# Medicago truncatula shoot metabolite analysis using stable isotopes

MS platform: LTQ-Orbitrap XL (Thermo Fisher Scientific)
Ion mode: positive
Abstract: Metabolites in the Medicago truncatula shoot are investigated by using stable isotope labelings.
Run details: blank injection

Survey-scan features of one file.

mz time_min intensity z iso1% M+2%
173.030 5.09 1.0e5 - - -
102.034 5.13 1.7e5 - - -
184.003 5.13 8.5e4 - - -
201.008 5.13 5.5e4 1 12 -
199.988 5.13 4.1e4 - - -
158.003 5.17 2.4e5 1 5 -
119.107 5.17 1.9e5 1 7 -
102.091 5.17 1.2e5 - - -
125.986 5.21 4.1e5 - - -
113.133 5.21 2.4e5 1 10 -
154.159 5.21 9.8e4 1 12 -
101.060 5.21 7.1e4 - - -
172.170 5.21 6.9e4 - - -
150.014 5.21 4.9e4 - - -
143.107 5.21 4.4e4 - - -
163.133 5.25 7.5e5 - - -
171.149 5.25 2.7e5 - - -
103.050 5.25 1.9e5 - - -
179.070 5.25 7.2e4 - - -
185.115 5.33 4.0e5 1 7 -
413.266 5.33 2.1e5 1 28 3
226.952 5.33 1.2e5 - - -
107.967 5.33 1.0e5 - - -
288.922 5.33 7.2e4 - - -
393.298 5.33 6.0e4 1 24 -
173.078 5.33 4.7e4 - - -
181.084 5.33 4.5e4 - - -
193.974 5.33 4.0e4 - - -
158.964 5.37 1.2e5 - - -
220.935 5.37 9.2e4 - - -
429.240 5.37 6.2e4 - - -
201.089 5.37 4.3e4 - - -
193.131 5.37 4.2e4 - - -
125.986 5.40 5.0e5 - - -
185.115 5.40 3.6e5 1 8 -
103.050 5.40 2.0e5 - - -
141.091 5.40 7.2e4 - - -
169.086 5.48 4.4e4 - - -
163.133 5.56 8.3e5 1 9 -
180.160 5.56 2.0e5 1 10 -
107.070 5.56 1.1e5 - - -
208.191 5.56 8.6e4 1 13 -
171.149 5.60 3.8e5 - - -
125.986 5.64 4.9e5 - - -
186.956 5.68 2.5e5 1 4 -
155.107 5.68 5.0e4 - - -
141.091 5.72 6.3e4 1 11 -
106.086 5.72 5.2e4 - - -
283.263 5.87 8.0e4 - - -
197.081 5.95 4.1e4 - - -
125.986 5.99 4.3e5 - - -
329.324 6.03 5.0e4 1 22 -
104.107 6.10 1.5e5 - - -
143.997 6.18 1.1e5 - - -
127.039 6.18 6.7e4 - - -
125.986 6.42 5.1e5 - - -
125.986 6.58 5.1e5 - - -
118.086 6.62 4.6e4 - - -
178.036 6.66 4.3e4 - - -
158.003 6.74 1.8e5 - - -
360.150 6.94 5.6e4 - - -
125.986 7.02 5.3e5 - - -
125.986 7.18 5.8e5 - - -
127.073 7.18 2.0e5 - - -
102.970 7.18 6.7e4 - - -
158.961 7.22 1.7e5 - - -
135.945 7.22 5.2e4 - - -
191.954 7.22 4.6e4 - - -
118.943 7.22 4.2e4 - - -
186.956 7.26 1.3e6 1 4 -
232.980 7.26 3.8e5 1 4 -
141.959 7.26 3.2e5 - - -
177.956 7.26 2.5e5 - - -
182.985 7.26 1.8e5 - - -
236.939 7.26 1.5e5 - - -
163.940 7.26 1.3e5 - - -
227.983 7.26 1.3e5 - - -
303.884 7.26 1.2e5 - - -
204.967 7.26 9.5e4 - - -
145.930 7.26 8.8e4 - - -
128.951 7.26 8.1e4 - - -
184.961 7.26 7.3e4 - - -
219.949 7.26 6.2e4 - - -
201.008 7.26 6.0e4 - - -
200.972 7.26 5.5e4 - - -
187.964 7.26 4.7e4 - - -
141.091 7.26 4.4e4 - - -
172.977 7.30 5.9e5 - - -
171.149 7.30 5.0e5 - - -
163.133 7.30 3.8e5 - - -
167.013 7.30 3.3e5 1 5 4
171.992 7.30 3.3e5 1 5 -
371.316 7.30 1.5e5 1 25 -
163.977 7.30 6.0e4 - - -
176.971 7.30 5.5e4 - - -
197.081 7.30 5.5e4 1 11 -
195.088 7.34 8.3e5 - - -
391.285 7.34 7.2e5 1 25 -
211.097 7.34 2.5e5 1 14 -
164.030 7.34 9.0e4 - - -
149.003 7.34 7.0e4 - - -
162.991 7.34 6.9e4 - - -
279.159 7.34 6.4e4 - - -
187.126 7.38 7.6e4 - - -
155.030 7.42 5.8e4 - - -
172.153 7.46 5.5e4 - - -
142.976 7.50 6.3e4 - - -
184.003 7.50 4.8e4 - - -
436.342 7.54 1.9e5 1 29 -
116.986 7.54 8.5e4 - - -
152.947 7.58 1.3e5 - - -
107.967 7.58 6.9e4 - - -
125.986 7.62 6.1e5 1 4 -
235.181 7.62 1.7e5 1 17 -
220.935 7.62 4.8e4 - - -
416.374 7.62 4.6e4 - - -
125.986 7.70 5.4e5 1 4 -
130.965 8.03 1.3e5 - - -
163.133 8.35 2.8e5 - - -
125.986 8.43 4.5e5 - - -
195.088 8.64 7.9e5 - - -
171.149 8.72 4.5e5 - - -
163.133 8.76 2.6e5 - - -
179.070 8.92 1.0e5 1 12 -
195.088 8.96 8.0e5 - - -
163.133 9.00 2.5e5 - - -
125.986 9.16 4.7e5 - - -
102.034 9.32 4.7e4 - - -
125.986 9.37 5.1e5 - - -
125.986 9.57 5.3e5 - - -
163.133 9.57 2.4e5 - - -
196.091 9.94 7.4e4 - - -
134.987 10.06 6.0e4 - - -
153.127 10.14 1.2e5 - - -
329.324 10.14 9.4e4 1 24 -
133.086 10.14 7.3e4 1 8 -
118.943 10.14 4.8e4 - - -
130.965 10.18 1.9e5 - - -
102.970 10.18 1.4e5 - - -
148.976 10.18 1.2e5 - - -
129.127 10.18 7.5e4 1 13 -
120.981 10.18 5.3e4 - - -
195.088 10.22 7.9e5 - - -
125.986 10.22 3.9e5 - - -
135.003 10.22 6.0e4 - - -
196.973 10.22 4.5e4 - - -
174.992 10.22 4.4e4 - - -
256.154 10.22 4.1e4 - - -
163.940 10.26 9.2e4 - - -
209.964 10.26 8.3e4 - - -
191.954 10.26 6.0e4 - - -
135.945 10.26 4.4e4 - - -
145.930 10.26 4.1e4 - - -
163.133 10.38 2.2e5 - - -
125.986 10.42 4.7e5 - - -
163.133 10.71 2.2e5 - - -
125.986 10.79 4.5e5 - - -
125.986 10.83 4.5e5 - - -
163.133 10.95 2.2e5 - - -
137.133 10.99 4.1e4 - - -
125.986 11.07 5.0e5 - - -
167.013 11.15 1.7e5 - - -
163.133 11.32 2.2e5 - - -
125.986 11.52 5.0e5 - - -
197.081 11.76 4.4e4 - - -
141.959 12.09 1.4e5 - - -
125.986 12.13 5.3e5 - - -
202.180 12.13 7.5e4 - - -
125.986 12.46 5.4e5 - - -
167.013 12.50 3.5e5 - - -
102.034 12.58 1.5e5 - - -
125.986 12.86 5.2e5 - - -
167.013 13.18 4.6e5 - - -
163.133 13.22 2.2e5 - - -
125.986 13.26 5.1e5 - - -
171.149 13.26 4.4e5 - - -
125.986 13.39 5.1e5 - - -
255.944 13.39 4.3e4 - - -
232.980 13.42 3.4e5 - - -
102.034 13.42 2.5e5 - - -
194.118 13.63 2.0e5 - - -
125.986 13.67 5.5e5 - - -
102.034 13.83 2.8e5 - - -
178.028 13.87 5.3e4 - - -
151.097 13.91 1.0e5 - - -
168.123 13.91 4.6e4 - - -
196.154 13.91 4.5e4 - - -
204.027 13.95 4.8e4 - - -
194.118 14.03 1.8e5 - - -
167.013 14.07 5.5e5 - - -
171.149 14.07 4.4e5 - - -
158.003 14.11 2.3e5 - - -
184.003 14.11 1.5e5 - - -
151.035 14.31 4.5e4 - - -
167.013 14.35 5.5e5 - - -
125.986 14.35 5.0e5 - - -
102.034 14.35 3.2e5 - - -
186.956 14.40 2.7e5 1 6 -
100.112 14.43 1.6e5 - - -
125.986 14.56 4.8e5 - - -
171.149 14.56 4.6e5 - - -
122.097 14.56 4.7e4 - - -
102.034 14.60 3.4e5 - - -
182.985 14.60 1.4e5 - - -
195.088 14.64 7.1e5 - - -
125.986 14.64 4.8e5 - - -
125.986 14.76 4.7e5 - - -
167.013 14.84 5.3e5 - - -
171.149 14.92 4.8e5 - - -
158.003 14.92 2.7e5 - - -
132.004 15.01 1.6e5 - - -
102.034 15.05 3.2e5 - - -
167.013 15.09 5.9e5 - - -
125.986 15.09 4.7e5 - - -
163.133 15.09 2.0e5 - - -
121.086 15.09 4.4e4 - - -
136.087 15.13 4.3e4 - - -
125.986 15.29 4.8e5 - - -
132.004 15.33 1.6e5 - - -
195.088 15.50 6.5e5 - - -
102.091 15.54 1.0e5 - - -
195.088 15.58 6.9e5 - - -
158.003 15.58 3.1e5 - - -
163.133 15.58 2.0e5 - - -
195.123 15.62 3.1e5 1 8 -
217.105 15.62 1.8e5 1 10 -
141.959 15.62 8.9e4 - - -
212.149 15.62 8.6e4 1 9 -
240.181 15.62 5.6e4 - - -
102.034 15.70 3.8e5 - - -
125.107 15.74 1.3e5 - - -
167.013 15.82 5.8e5 - - -
158.003 15.86 3.0e5 - - -
125.986 15.94 4.5e5 - - -
186.956 15.94 3.0e5 - - -
132.004 16.02 1.8e5 - - -
245.186 16.19 4.2e4 - - -
167.013 16.23 5.8e5 - - -
125.986 16.35 4.4e5 - - -
171.149 16.43 4.7e5 - - -
125.986 16.43 4.3e5 - - -
186.956 16.59 3.1e5 - - -
102.034 16.67 3.8e5 - - -
239.149 16.99 6.5e5 1 11 -
256.176 16.99 5.8e5 1 10 -
261.131 16.99 3.1e5 1 10 -
284.207 16.99 1.1e5 1 14 -
199.181 16.99 1.0e5 - - -
125.986 17.07 4.5e5 - - -
171.149 17.11 4.8e5 - - -
163.133 17.11 2.0e5 - - -
125.986 17.23 4.2e5 - - -
102.034 17.39 3.7e5 - - -
158.003 17.47 3.0e5 - - -
125.986 17.56 4.7e5 - - -
187.144 17.68 4.3e4 - - -
167.013 17.76 6.3e5 - - -
102.034 17.76 4.0e5 - - -
158.003 17.76 3.2e5 - - -
132.004 17.80 1.9e5 - - -
293.161 17.84 8.2e4 1 16 -
186.956 17.96 2.1e5 - - -
135.102 17.96 1.8e5 1 9 -
157.084 18.00 8.2e4 - - -
184.003 18.04 1.8e5 - - -
171.149 18.08 4.3e5 - - -
300.202 18.12 7.2e5 1 13 -
102.034 18.12 3.7e5 - - -
283.175 18.12 2.4e5 1 14 -
305.157 18.12 2.0e5 1 9 -
328.233 18.12 4.1e4 - - -
125.986 18.16 4.4e5 - - -
393.298 18.20 5.2e4 - - -
102.034 18.24 4.0e5 - - -
163.133 18.24 1.7e5 - - -
207.985 18.24 4.8e4 - - -
167.013 18.44 5.5e5 - - -
125.986 18.44 3.9e5 - - -
132.004 18.48 1.9e5 - - -
184.003 18.48 1.9e5 - - -
125.986 18.52 4.5e5 - - -
173.030 18.52 1.6e5 - - -
186.956 18.64 8.2e5 1 4 -
171.149 18.64 4.5e5 - - -
236.939 18.64 1.7e5 - - -
227.983 18.64 1.7e5 - - -
199.988 18.64 1.6e5 - - -
232.980 18.64 1.4e5 - - -
201.008 18.64 1.3e5 - - -
185.115 18.64 5.6e4 - - -
184.961 18.64 4.8e4 - - -
204.967 18.64 4.1e4 - - -
102.034 18.68 3.8e5 - - -
227.175 18.79 4.7e6 1 13 1
249.157 18.79 8.6e5 1 13 -
272.233 18.79 8.5e5 1 16 -
453.344 18.79 1.7e5 - - -
475.326 18.79 1.4e5 - - -
314.244 18.79 5.3e4 - - -
300.265 18.79 4.8e4 - - -
227.180 18.82 4.1e4 - - -
125.986 18.89 4.8e5 - - -
171.149 18.89 4.3e5 - - -
193.974 18.89 6.3e4 - - -
185.023 18.89 4.3e4 - - -
167.013 18.93 6.6e5 1 6 -
184.003 18.97 1.9e5 - - -
344.228 19.05 4.5e5 1 15 -
327.201 19.05 8.2e4 - - -
349.183 19.05 6.9e4 - - -
132.004 19.09 1.8e5 - - -
125.986 19.33 3.3e5 - - -
336.166 19.41 8.2e4 - - -
130.159 19.41 6.1e4 1 9 -
316.212 19.41 5.2e4 - - -
125.986 19.54 3.8e5 - - -
114.091 19.57 1.5e5 1 17 -
102.034 19.62 4.5e5 - - -
195.088 19.65 6.5e5 - - -
114.091 19.65 4.4e5 1 6 -
186.956 19.65 2.4e5 - - -
167.013 19.69 5.9e5 - - -
158.003 19.69 3.2e5 - - -
132.004 19.69 2.0e5 - - -
174.113 19.73 4.9e4 - - -
388.254 19.81 2.8e5 1 16 -
284.139 20.02 1.6e5 1 17 -
132.004 20.18 1.8e5 - - -
102.034 20.30 3.8e5 - - -
102.034 20.38 4.1e5 - - -
171.149 20.38 4.1e5 - - -
125.986 20.38 4.0e5 - - -
132.004 20.38 1.9e5 - - -
284.139 20.46 4.6e4 - - -
432.281 20.50 2.1e5 1 18 -
186.956 20.54 7.6e5 1 4 -
158.961 20.54 4.5e5 - - -
227.983 20.54 1.6e5 - - -
199.988 20.54 1.4e5 - - -
201.008 20.54 1.1e5 - - -
199.029 20.54 5.7e4 - - -
232.980 20.54 5.5e4 - - -
184.961 20.54 4.1e4 - - -
102.034 20.58 4.1e5 - - -
158.003 20.66 2.8e5 - - -
125.986 20.70 3.6e5 - - -
193.143 20.70 9.4e4 1 10 -
102.091 20.74 1.0e5 - - -
228.113 20.74 5.4e4 - - -
167.013 20.78 5.0e5 - - -
102.034 20.78 3.8e5 - - -
215.125 20.82 1.2e5 - - -
158.003 20.90 3.0e5 - - -
340.260 20.90 7.8e4 - - -
167.013 21.02 5.4e5 - - -
188.128 21.02 4.9e4 - - -
476.307 21.06 1.6e5 1 22 -
102.034 21.34 4.3e5 - - -
125.986 21.38 3.7e5 - - -
167.013 21.46 4.7e5 - - -
102.034 21.46 3.7e5 - - -
132.004 21.58 2.0e5 - - -
520.333 21.58 1.5e5 1 20 -
171.149 21.62 3.6e5 - - -
340.259 21.68 6.4e6 1 19 2
362.241 21.68 2.9e6 1 20 2
385.317 21.68 1.1e6 1 23 2
357.286 21.68 8.7e5 1 19 2
341.258 21.68 7.4e4 1 32 -
322.249 21.68 5.7e4 1 22 -
413.349 21.68 4.9e4 1 19 -
102.034 21.85 4.3e5 - - -
215.978 21.89 2.6e5 1 7 -
233.005 21.89 1.5e5 1 6 -
237.960 21.89 8.1e4 - - -
335.979 21.89 8.0e4 - - -
564.359 22.04 1.1e5 1 28 -
220.565 22.04 8.4e4 - - -
212.118 22.07 9.0e6 1 14 1
213.115 22.07 9.4e4 - - -
119.060 22.07 8.3e4 - - -
195.091 22.07 5.1e4 - - -
212.122 22.11 1.1e5 - - -
158.003 22.22 2.9e5 - - -
171.149 22.34 3.9e5 - - -
290.160 22.41 4.2e4 1 12 -
608.385 22.45 7.5e4 - - -
188.128 22.49 2.8e5 - - -
170.118 22.49 1.3e5 - - -
210.110 22.49 8.1e4 - - -
132.004 22.57 1.9e5 - - -
195.088 22.61 6.8e5 - - -
102.034 22.61 4.6e5 - - -
125.986 22.61 3.5e5 - - -
173.030 22.61 1.6e5 - - -
111.020 22.61 8.1e4 - - -
1221.991 22.61 8.1e4 - - -
1321.985 22.61 6.9e4 - - -
1121.998 22.61 5.6e4 - - -
266.129 22.65 1.2e5 1 15 -
